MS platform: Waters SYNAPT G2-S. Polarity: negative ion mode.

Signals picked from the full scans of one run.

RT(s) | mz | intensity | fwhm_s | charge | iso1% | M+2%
760 | 371.245 | 1.6e2 | 5 | - | - | -
761 | 583.414 | 4.4e2 | 4 | 1 | 38 | -
761 | 185.911 | 1.1e2 | 9 | - | - | -
763 | 101.934 | 5.7e2 | 65 | - | - | -
763 | 186.114 | 4.2e2 | 8 | - | - | -
763 | 339.184 | 2.0e2 | 6 | - | - | -
763 | 157.052 | 8.7e1 | 8 | - | - | -
764 | 920.709 | 7.4e2 | 6 | - | - | -
764 | 419.237 | 7.3e2 | 4 | - | - | -
764 | 309.173 | 6.9e2 | 6 | - | - | -
764 | 919.700 | 5.8e2 | 17 | - | - | -
764 | 487.227 | 5.3e2 | 6 | - | - | -
764 | 339.199 | 4.4e2 | 20 | - | - | -
764 | 691.534 | 4.4e2 | 6 | - | - | -
764 | 237.916 | 4.4e2 | 4 | - | - | -
764 | 159.893 | 4.4e2 | 7 | - | - | -
764 | 873.702 | 4.3e2 | 15 | 1 | 88 | 46
764 | 128.929 | 4.1e2 | 6 | - | - | -
764 | 343.217 | 3.3e2 | 3 | - | - | -
764 | 201.114 | 3.1e2 | 16 | - | - | -
764 | 308.197 | 2.7e2 | 8 | - | - | -
764 | 316.890 | 1.8e2 | 4 | - | - | -
764 | 489.264 | 1.8e2 | 13 | - | - | -
764 | 315.180 | 1.7e2 | 22 | - | - | -
764 | 240.910 | 1.6e2 | 5 | - | - | -
764 | 867.641 | 1.5e2 | 13 | - | - | -
764 | 300.991 | 9.1e1 | 11 | - | - | -
765 | 100.926 | 7.8e2 | 13 | - | - | -
765 | 161.935 | 6.9e2 | 6 | - | - | -
765 | 909.677 | 5.0e2 | 7 | 1 | 64 | -
765 | 295.158 | 4.7e2 | 24 | - | - | -
765 | 192.912 | 4.7e2 | 7 | - | - | -
765 | 645.529 | 4.7e2 | 9 | - | - | -
765 | 263.131 | 4.4e2 | 10 | - | - | -
765 | 325.182 | 4.3e2 | 4 | - | - | -
765 | 409.204 | 4.2e2 | 4 | - | - | -
765 | 118.933 | 4.2e2 | 6 | - | - | -
765 | 158.941 | 3.7e2 | 6 | - | - | -
765 | 353.199 | 3.6e2 | 5 | - | - | -
765 | 381.230 | 3.0e2 | 6 | - | - | -
765 | 177.898 | 3.0e2 | 9 | - | - | -
765 | 831.671 | 2.5e2 | 13 | - | - | -
765 | 215.129 | 2.5e2 | 14 | - | - | -
765 | 178.902 | 2.2e2 | 22 | - | - | -
765 | 220.902 | 2.1e2 | 7 | - | - | -
765 | 805.624 | 2.1e2 | 10 | - | - | -
765 | 397.223 | 1.9e2 | 5 | - | - | -
765 | 172.098 | 1.9e2 | 5 | - | - | -
765 | 487.220 | 1.6e2 | 10 | - | - | -
765 | 876.686 | 1.4e2 | 7 | - | - | -
765 | 555.211 | 1.3e2 | 4 | - | - | -
765 | 161.913 | 1.3e2 | 14 | - | - | -
765 | 157.087 | 9.0e1 | 10 | - | - | -
766 | 237.036 | 5.5e2 | 16 | - | - | -
766 | 197.991 | 3.6e2 | 8 | - | - | -
766 | 125.098 | 2.8e2 | 15 | - | - | -
766 | 433.331 | 1.8e2 | 12 | - | - | -
766 | 96.960 | 1.7e2 | 32 | - | - | -
766 | 288.990 | 1.7e2 | 16 | - | - | -
766 | 115.921 | 1.6e2 | 23 | - | - | -
766 | 185.994 | 1.1e2 | 16 | - | - | -
766 | 214.144 | 9.8e1 | 14 | - | - | -
766 | 342.008 | 9.2e1 | 9 | - | - | -
767 | 132.900 | 2.7e2 | 22 | - | - | -
767 | 159.066 | 1.8e2 | 16 | - | - | -
767 | 310.175 | 1.3e2 | 9 | - | - | -
768 | 341.160 | 9.5e1 | 11 | - | - | -
769 | 197.857 | 2.7e2 | 8 | - | - | -
769 | 229.143 | 2.0e2 | 20 | - | - | -
769 | 93.035 | 1.9e2 | 25 | - | - | -
769 | 267.155 | 1.5e2 | 14 | - | - | -
770 | 206.898 | 4.7e2 | 35 | - | - | -
770 | 251.051 | 4.3e2 | 19 | - | - | -
770 | 98.939 | 3.9e2 | 13 | - | - | -
770 | 735.502 | 2.1e2 | 7 | 1 | 70 | -
770 | 332.842 | 1.6e2 | 13 | - | - | -
770 | 221.085 | 1.4e2 | 15 | - | - | -
770 | 166.015 | 1.0e2 | 8 | - | - | -
771 | 427.215 | 7.5e2 | 5 | - | - | -
771 | 445.243 | 7.3e2 | 5 | - | - | -
771 | 144.046 | 2.2e2 | 4 | - | - | -
771 | 322.215 | 2.1e2 | 14 | - | - | -
771 | 275.887 | 1.5e2 | 7 | - | - | -
771 | 269.212 | 1.2e2 | 13 | - | - | -
771 | 156.943 | 1.0e2 | 10 | - | - | -
772 | 341.003 | 8.2e2 | 19 | - | - | -
772 | 177.903 | 6.0e2 | 8 | - | - | -
772 | 294.182 | 4.7e2 | 27 | - | - | -
772 | 267.143 | 3.1e2 | 16 | - | - | -
772 | 235.100 | 3.0e2 | 9 | - | - | -
772 | 355.158 | 2.8e2 | 10 | - | - | -
772 | 337.027 | 2.7e2 | 18 | - | - | -
772 | 297.244 | 2.5e2 | 10 | - | - | -
772 | 311.166 | 2.0e2 | 15 | - | - | -
772 | 61.988 | 1.7e2 | 6 | - | - | -
772 | 128.010 | 1.7e2 | 16 | - | - | -
772 | 256.824 | 1.4e2 | 6 | - | - | -
772 | 384.936 | 1.0e2 | 12 | - | - | -
773 | 196.904 | 7.4e2 | 5 | - | - | -
773 | 425.362 | 6.7e2 | 5 | - | - | -
